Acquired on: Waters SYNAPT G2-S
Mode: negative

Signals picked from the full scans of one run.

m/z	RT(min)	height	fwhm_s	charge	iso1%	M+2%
662.110	2.33	1.5e3	6	-	-	-
263.021	2.33	1.5e3	7	-	-	-
211.060	2.33	1.2e3	4	-	-	-
630.176	2.33	9.8e2	6	-	-	-
304.120	2.33	4.5e2	11	-	-	-
212.321	2.33	3.9e2	6	-	-	-
461.067	2.35	2.9e3	7	-	-	-
449.103	2.35	2.3e3	5	1	22	-
153.019	2.35	1.8e3	4	-	-	-
378.156	2.35	1.5e3	10	-	-	-
297.058	2.35	1.3e3	6	-	-	-
405.209	2.35	1.3e3	6	-	-	-
281.099	2.35	1.1e3	3	-	-	-
376.140	2.35	9.9e2	9	-	-	-
674.073	2.35	8.9e2	6	-	-	-
375.162	2.35	7.8e2	9	-	-	-
273.075	2.35	3.8e2	9	-	-	-
290.104	2.37	1.5e3	7	-	-	-
274.075	2.37	6.7e2	8	-	-	-
152.035	2.37	5.1e2	9	-	-	-
377.178	2.37	4.2e2	7	-	-	-
212.448	2.37	3.6e2	14	-	-	-
231.990	2.39	3.1e3	9	-	-	-
609.138	2.39	2.0e3	5	-	-	-
419.188	2.39	1.9e3	5	-	-	-
261.042	2.39	1.7e3	5	-	-	-
389.176	2.39	1.6e3	5	-	-	-
331.136	2.39	1.3e3	5	-	-	-
365.178	2.39	1.2e3	6	-	-	-
285.038	2.39	1.2e3	6	-	-	-
736.181	2.39	1.2e3	6	-	-	-
172.097	2.39	1.1e3	4	-	-	-
181.013	2.39	9.4e2	4	-	-	-
261.133	2.39	5.9e2	7	-	-	-
329.158	2.39	4.5e2	16	-	-	-
317.029	2.39	3.8e2	14	-	-	-
639.176	2.41	3.1e3	4	-	-	-
424.160	2.41	2.2e3	6	-	-	-
169.086	2.41	1.8e3	4	-	-	-
157.050	2.41	1.8e3	4	-	-	-
162.022	2.41	1.6e3	6	-	-	-
595.122	2.41	1.4e3	5	1	27	-
306.099	2.41	1.4e3	6	-	-	-
272.149	2.41	1.1e3	6	-	-	-
285.132	2.41	9.2e2	12	-	-	-
113.060	2.41	8.6e2	5	-	-	-
137.024	2.41	8.2e2	6	-	-	-
204.069	2.41	7.1e2	7	-	-	-
228.087	2.41	5.8e2	10	-	-	-
313.162	2.41	5.4e2	21	-	-	-
209.081	2.41	3.0e2	9	-	-	-
203.128	2.43	2.7e3	6	-	-	-
628.161	2.43	2.6e3	7	-	-	-
361.110	2.43	2.5e3	7	-	-	-
180.066	2.43	2.3e3	3	-	-	-
621.101	2.43	2.2e3	9	1	34	-
199.096	2.43	1.2e3	9	-	-	-
281.112	2.43	7.4e2	4	-	-	-
834.108	2.43	7.3e2	8	-	-	-
560.138	2.43	4.7e2	14	-	-	-
346.128	2.43	3.8e2	8	-	-	-
375.124	2.43	3.4e2	6	-	-	-
259.026	2.45	4.5e3	4	-	-	-
212.092	2.45	3.3e3	6	-	-	-
353.030	2.45	2.7e3	15	-	-	-
270.990	2.45	2.2e3	10	1	20	-
171.102	2.45	2.0e3	4	-	-	-
483.091	2.45	1.8e3	15	1	19	-
321.153	2.45	1.6e3	6	-	-	-
177.055	2.45	1.6e3	3	-	-	-
359.130	2.45	1.2e3	7	-	-	-
206.082	2.45	9.6e2	6	-	-	-
369.080	2.45	5.8e2	12	-	-	-
351.126	2.45	5.8e2	8	-	-	-
341.084	2.45	5.0e2	9	-	-	-
431.188	2.47	1.8e3	3	-	-	-
135.044	2.47	1.4e3	23	-	-	-
333.153	2.47	1.3e3	4	-	-	-
276.089	2.47	1.2e3	4	-	-	-
401.143	2.47	1.0e3	18	-	-	-
389.140	2.47	9.7e2	5	-	-	-
223.060	2.47	8.7e2	5	-	-	-
391.157	2.47	8.4e2	5	-	-	-
211.096	2.47	6.4e2	11	-	-	-
425.161	2.47	5.4e2	4	-	-	-
274.999	2.47	4.5e2	13	-	-	-
369.024	2.47	4.1e2	7	-	-	-
170.081	2.48	4.3e3	5	-	-	-
336.069	2.48	4.0e3	3	-	-	-
279.016	2.48	2.3e3	4	-	-	-
625.131	2.48	1.9e3	16	-	-	-
537.191	2.48	1.8e3	4	-	-	-
157.086	2.48	1.6e3	4	-	-	-
228.123	2.48	1.4e3	4	-	-	-
523.176	2.48	1.2e3	5	-	-	-
511.048	2.48	1.2e3	18	-	-	-
123.045	2.48	1.2e3	5	-	-	-
429.209	2.48	7.9e2	6	-	-	-
321.057	2.48	7.8e2	5	-	-	-
637.094	2.48	7.4e2	17	1	46	-
247.026	2.48	6.5e2	7	-	-	-
323.023	2.48	5.3e2	4	-	-	-
129.019	2.48	4.6e2	14	-	-	-
286.128	2.48	3.3e2	4	-	-	-
405.134	2.48	2.8e2	20	-	-	-
217.107	2.50	4.4e3	6	-	-	-
240.123	2.50	3.7e3	4	-	-	-
666.079	2.50	2.5e3	4	1	37	-
456.154	2.50	1.8e3	5	-	-	-
833.271	2.50	1.6e3	5	1	34	-
682.053	2.50	7.9e2	4	-	-	-
699.086	2.50	6.7e2	4	-	-	-
257.069	2.50	6.3e2	5	-	-	-
354.033	2.50	5.6e2	18	-	-	-
373.146	2.50	5.4e2	14	-	-	-
121.029	2.52	4.5e3	7	-	-	-
131.071	2.52	4.2e3	3	-	-	-
229.143	2.52	3.1e3	3	-	-	-
158.081	2.52	2.7e3	7	-	-	-
677.107	2.52	2.6e3	4	1	36	-
290.105	2.52	2.6e3	4	-	-	-
274.002	2.52	2.5e3	11	-	-	-
149.023	2.52	1.6e3	4	-	-	-
648.139	2.52	1.4e3	5	-	-	-
453.073	2.52	1.3e3	4	-	-	-
537.155	2.52	1.1e3	4	-	-	-
308.114	2.52	1.1e3	12	-	-	-
144.045	2.52	1.1e3	7	-	-	-
354.155	2.52	9.6e2	4	-	-	-
831.256	2.52	9.1e2	4	-	-	-
624.163	2.52	7.7e2	4	-	-	-
835.284	2.52	6.4e2	4	-	-	-
499.080	2.52	6.1e2	10	-	-	-
443.186	2.52	5.5e2	20	-	-	-
239.996	2.53	4.4e3	9	1	11	-
160.040	2.53	2.6e3	15	1	18	-
287.021	2.53	2.5e3	7	-	-	-
371.130	2.53	2.3e3	4	-	-	-
289.036	2.53	2.1e3	15	-	-	-
260.058	2.53	1.8e3	7	-	-	-
318.099	2.53	1.4e3	7	-	-	-
127.076	2.53	1.1e3	4	-	-	-
351.066	2.53	1.1e3	4	-	-	-
235.117	2.53	1.0e3	6	-	-	-
349.089	2.53	1.0e3	5	-	-	-
651.110	2.53	9.9e2	9	-	-	-
535.102	2.53	9.4e2	5	-	-	-
302.031	2.53	9.3e2	11	-	-	-
287.147	2.53	9.0e2	9	-	-	-
301.128	2.53	8.3e2	7	-	-	-
301.037	2.53	7.4e2	10	-	-	-
111.008	2.53	7.2e2	11	-	-	-
155.106	2.53	5.5e2	10	-	-	-
291.015	2.53	4.8e2	11	-	-	-
427.194	2.53	4.7e2	12	-	-	-
230.011	2.53	4.4e2	13	-	-	-
159.029	2.53	3.2e2	4	-	-	-
124.040	2.55	4.2e3	5	-	-	-
404.190	2.55	4.1e3	6	-	-	-
208.060	2.55	1.4e3	5	-	-	-
164.071	2.55	1.2e3	5	-	-	-
270.005	2.55	1.0e3	15	-	-	-
287.054	2.55	8.8e2	19	-	-	-
262.984	2.55	7.6e2	12	-	-	-
355.138	2.55	7.5e2	7	-	-	-
399.035	2.55	7.1e2	10	-	-	-
345.036	2.55	6.9e2	10	-	-	-
433.201	2.55	6.6e2	12	-	-	-
216.002	2.55	6.0e2	8	-	-	-
289.162	2.55	5.9e2	9	-	-	-
445.202	2.55	5.7e2	22	-	-	-
149.060	2.55	5.5e2	21	-	-	-
507.145	2.55	4.0e2	9	-	-	-
417.136	2.57	2.2e3	4	-	-	-
529.054	2.57	1.9e3	6	-	-	-
275.001	2.57	1.3e3	13	-	-	-
595.121	2.57	1.1e3	7	-	-	-
334.128	2.57	9.3e2	6	-	-	-
407.188	2.57	8.2e2	9	-	-	-
311.070	2.57	6.3e2	5	-	-	-
405.172	2.57	4.4e2	10	-	-	-
387.160	2.57	2.9e2	9	-	-	-
337.035	2.60	2.9e3	28	1	16	-
669.193	2.60	2.4e3	6	-	-	-
332.114	2.60	2.3e3	6	-	-	-
292.119	2.60	1.9e3	5	-	-	-
294.096	2.60	1.9e3	5	-	-	-
399.126	2.60	1.4e3	4	-	-	-
419.185	2.60	1.3e3	7	-	-	-
427.066	2.60	8.1e2	16	-	-	-
609.136	2.60	6.8e2	8	-	-	-
447.216	2.60	6.7e2	5	-	-	-
271.152	2.60	5.8e2	9	-	-	-
367.100	2.60	5.7e2	5	-	-	-
260.985	2.60	5.2e2	26	-	-	-
543.037	2.60	3.1e2	8	-	-	-
335.122	2.61	3.1e3	7	-	-	-
317.120	2.61	2.3e3	7	-	-	-
349.146	2.61	2.2e3	6	-	-	-
263.111	2.61	2.2e3	3	-	-	-
631.209	2.61	2.1e3	3	-	-	-
337.146	2.61	1.6e3	8	-	-	-
289.080	2.61	1.5e3	3	-	-	-
387.124	2.61	1.4e3	5	-	-	-
343.136	2.61	9.7e2	7	-	-	-
134.037	2.61	8.8e2	14	-	-	-
178.026	2.61	8.4e2	12	-	-	-
376.140	2.61	7.8e2	8	-	-	-
289.199	2.61	5.6e2	6	-	-	-
275.101	2.63	3.9e3	4	-	-	-
451.058	2.63	3.4e3	4	-	-	-
201.112	2.63	3.3e3	5	-	-	-
387.089	2.63	1.1e3	6	-	-	-
413.140	2.63	7.8e2	15	-	-	-
183.101	2.63	6.9e2	3	-	-	-
254.102	2.63	3.4e2	9	-	-	-
133.028	2.63	3.4e2	13	-	-	-
373.106	2.63	3.1e2	11	-	-	-
107.049	2.65	2.6e3	4	-	-	-
179.034	2.65	2.6e3	17	1	19	-
151.040	2.65	2.1e3	5	-	-	-
309.098	2.65	1.8e3	4	-	-	-
461.103	2.65	1.7e3	7	-	-	-
447.088	2.65	1.6e3	4	-	-	-
431.187	2.65	1.6e3	4	-	-	-
264.088	2.65	1.6e3	8	-	-	-
259.993	2.65	1.3e3	14	-	-	-
498.195	2.65	1.2e3	4	-	-	-
477.099	2.65	1.2e3	6	-	-	-
377.178	2.65	1.2e3	10	-	-	-
225.075	2.65	9.4e2	4	-	-	-
139.039	2.65	8.8e2	16	-	-	-
433.110	2.65	7.8e2	5	-	-	-
299.148	2.65	5.7e2	4	-	-	-
401.140	2.65	5.7e2	9	-	-	-
445.071	2.65	5.7e2	5	-	-	-
361.141	2.65	5.0e2	8	-	-	-
435.123	2.65	3.6e2	8	-	-	-
397.146	2.67	4.6e3	4	1	24	-
590.274	2.67	2.4e3	18	1	43	-
419.128	2.67	2.1e3	3	-	-	-
525.154	2.67	1.4e3	4	-	-	-
141.055	2.67	1.3e3	5	-	-	-
385.107	2.67	1.2e3	10	-	-	-
283.116	2.67	9.6e2	7	-	-	-
695.169	2.67	7.5e2	4	-	-	-
565.111	2.67	6.7e2	8	-	-	-
257.047	2.67	5.4e2	14	-	-	-
341.085	2.67	5.1e2	8	-	-	-
263.021	2.67	4.2e2	5	-	-	-
301.054	2.67	3.6e2	14	-	-	-
449.196	2.67	3.3e2	6	-	-	-
171.102	2.68	3.6e3	4	-	-	-
325.090	2.68	3.3e3	3	-	-	-
333.152	2.68	3.2e3	4	-	-	-
319.136	2.68	2.1e3	5	-	-	-
187.096	2.68	1.6e3	7	-	-	-
609.172	2.68	1.4e3	5	-	-	-
355.099	2.68	1.3e3	4	-	-	-
181.086	2.68	1.0e3	4	-	-	-
245.138	2.68	9.1e2	7	-	-	-
197.081	2.68	7.7e2	9	-	-	-
275.111	2.68	6.7e2	10	-	-	-
461.234	2.68	4.4e2	17	-	-	-
242.101	2.68	3.8e2	7	-	-	-
262.109	2.68	3.2e2	8	-	-	-
512.053	2.68	2.4e2	7	-	-	-
477.170	2.70	1.4e3	3	-	-	-
379.193	2.70	1.3e3	5	-	-	-
145.065	2.70	1.2e3	4	-	-	-
273.168	2.70	6.5e2	11	-	-	-
331.173	2.70	3.5e2	7	-	-	-
261.042	2.70	2.9e2	8	-	-	-
445.167	2.70	2.4e2	12	-	-	-
206.081	2.72	4.1e3	7	-	-	-
665.161	2.72	3.8e3	4	1	32	-
404.188	2.72	1.7e3	5	-	-	-
216.980	2.72	1.4e3	19	-	-	-
231.122	2.72	1.4e3	6	-	-	-
365.081	2.72	1.3e3	4	-	-	-
164.071	2.72	1.2e3	7	-	-	-
229.107	2.72	6.0e2	4	-	-	-
204.029	2.72	5.3e2	17	-	-	-
357.116	2.72	5.3e2	8	-	-	-
359.131	2.73	4.5e3	7	-	-	-
418.202	2.73	3.1e3	5	-	-	-
162.022	2.73	2.4e3	5	-	-	-
261.132	2.73	1.0e3	10	-	-	-
257.137	2.73	6.9e2	5	-	-	-
395.130	2.73	6.9e2	9	-	-	-
289.001	2.73	3.6e2	11	-	-	-
153.018	2.73	3.4e2	16	-	-	-
379.030	2.73	2.8e2	15	-	-	-
306.135	2.75	3.9e3	7	-	-	-
334.129	2.75	3.7e3	6	-	-	-
111.081	2.75	2.3e3	5	-	-	-
256.117	2.75	1.3e3	9	-	-	-
202.107	2.75	1.0e3	8	-	-	-
429.207	2.75	1.0e3	6	-	-	-
215.127	2.75	8.7e2	9	-	-	-
282.132	2.75	7.6e2	6	-	-	-
219.067	2.75	3.5e2	9	-	-	-
239.998	2.75	3.2e2	10	-	-	-
421.167	2.75	2.8e2	10	-	-	-
329.157	2.75	2.6e2	6	-	-	-
307.137	2.78	3.4e3	5	-	-	-
242.011	2.78	1.7e3	11	-	-	-
320.114	2.78	1.6e3	6	-	-	-
341.121	2.78	1.4e3	7	-	-	-
137.023	2.78	1.2e3	6	-	-	-
367.009	2.78	1.1e3	23	-	-	-
187.006	2.78	1.0e3	11	-	-	-
447.217	2.78	8.8e2	7	-	-	-
402.039	2.78	8.8e2	10	-	-	-
441.171	2.78	7.7e2	7	-	-	-
510.037	2.78	3.9e2	16	-	-	-
615.131	2.78	2.4e2	7	-	-	-
376.139	2.80	4.1e3	7	1	27	-
378.154	2.80	2.6e3	6	1	21	-
332.114	2.80	1.6e3	10	-	-	-
405.172	2.80	1.5e3	5	-	-	-
381.061	2.80	1.5e3	15	-	-	-
369.113	2.80	1.1e3	4	-	-	-
429.172	2.80	1.1e3	5	-	-	-
282.966	2.80	1.0e3	13	-	-	-
395.024	2.80	7.3e2	10	-	-	-
228.123	2.80	4.4e2	7	-	-	-
388.158	2.80	3.3e2	9	-	-	-
304.119	2.80	3.1e2	19	-	-	-
535.176	2.81	3.8e3	5	1	33	-
685.156	2.81	2.5e3	6	-	-	-
195.065	2.81	1.6e3	4	-	-	-
465.098	2.81	1.1e3	6	-	-	-
136.040	2.81	7.7e2	5	-	-	-
162.055	2.81	7.5e2	11	-	-	-
626.139	2.81	7.0e2	6	-	-	-
612.164	2.81	4.8e2	11	-	-	-
353.124	2.81	4.5e2	7	-	-	-
267.996	2.81	4.2e2	8	-	-	-
274.984	2.81	2.8e2	10	-	-	-
836.291	2.81	2.7e2	6	-	-	-
350.152	2.81	2.5e2	4	-	-	-
380.170	2.83	4.9e3	5	1	26	-
677.108	2.83	3.6e3	4	1	42	-
488.150	2.83	3.3e3	9	1	24	9
666.080	2.83	2.8e3	4	1	44	-
369.094	2.83	2.7e3	4	-	-	-
699.089	2.83	2.3e3	4	-	-	-
469.048	2.83	1.7e3	4	-	-	-
833.273	2.83	1.3e3	4	-	-	-
126.092	2.83	1.2e3	7	-	-	-
682.052	2.83	9.9e2	6	-	-	-
620.145	2.83	7.7e2	4	-	-	-
437.163	2.83	5.8e2	4	-	-	-
595.194	2.83	5.6e2	5	-	-	-
289.073	2.83	3.7e2	11	-	-	-
172.106	2.83	3.6e2	4	-	-	-
178.983	2.83	3.6e2	10	-	-	-
133.048	2.83	3.5e2	9	-	-	-
288.086	2.83	3.5e2	5	-	-	-
734.163	2.83	3.1e2	8	-	-	-
293.013	2.85	4.7e3	9	1	12	10
243.122	2.85	1.8e3	6	-	-	-
324.965	2.85	1.4e3	3	-	-	-
392.134	2.85	1.4e3	6	-	-	-
213.076	2.85	1.4e3	9	-	-	-
150.988	2.85	1.3e3	4	-	-	-
521.159	2.85	9.6e2	4	-	-	-
257.010	2.85	8.7e2	20	-	-	-
245.137	2.85	8.0e2	11	-	-	-
259.026	2.85	7.7e2	14	-	-	-
307.173	2.85	6.2e2	6	-	-	-
303.069	2.85	5.6e2	4	-	-	-
127.113	2.85	5.1e2	5	-	-	-
333.004	2.85	3.4e2	10	-	-	-
326.158	2.85	2.5e2	6	-	-	-
301.036	2.85	2.5e2	14	-	-	-
345.152	2.87	4.8e3	5	-	-	-
549.154	2.87	4.6e3	4	1	33	-
373.146	2.87	2.9e3	3	-	-	-
121.066	2.87	2.3e3	7	-	-	-
418.203	2.87	1.8e3	5	-	-	-
263.147	2.87	1.5e3	4	-	-	-
251.102	2.87	1.2e3	4	-	-	-
367.139	2.87	8.5e2	10	-	-	-
187.133	2.87	5.9e2	6	-	-	-
528.981	2.87	4.2e2	7	-	-	-
382.063	2.87	3.8e2	16	-	-	-
479.998	2.88	4.5e3	5	1	17	-
266.992	2.88	4.5e3	12	1	14	-
446.989	2.88	3.0e3	5	-	-	-
495.969	2.88	1.4e3	8	-	-	-
427.192	2.88	1.3e3	4	-	-	-
614.182	2.88	1.2e3	5	1	44	-
513.007	2.88	1.2e3	8	1	38	-
593.064	2.88	7.8e2	13	-	-	-
462.963	2.88	6.8e2	4	-	-	-
647.190	2.88	5.7e2	10	-	-	-
443.188	2.88	3.3e2	19	-	-	-
154.013	2.88	3.2e2	25	-	-	-
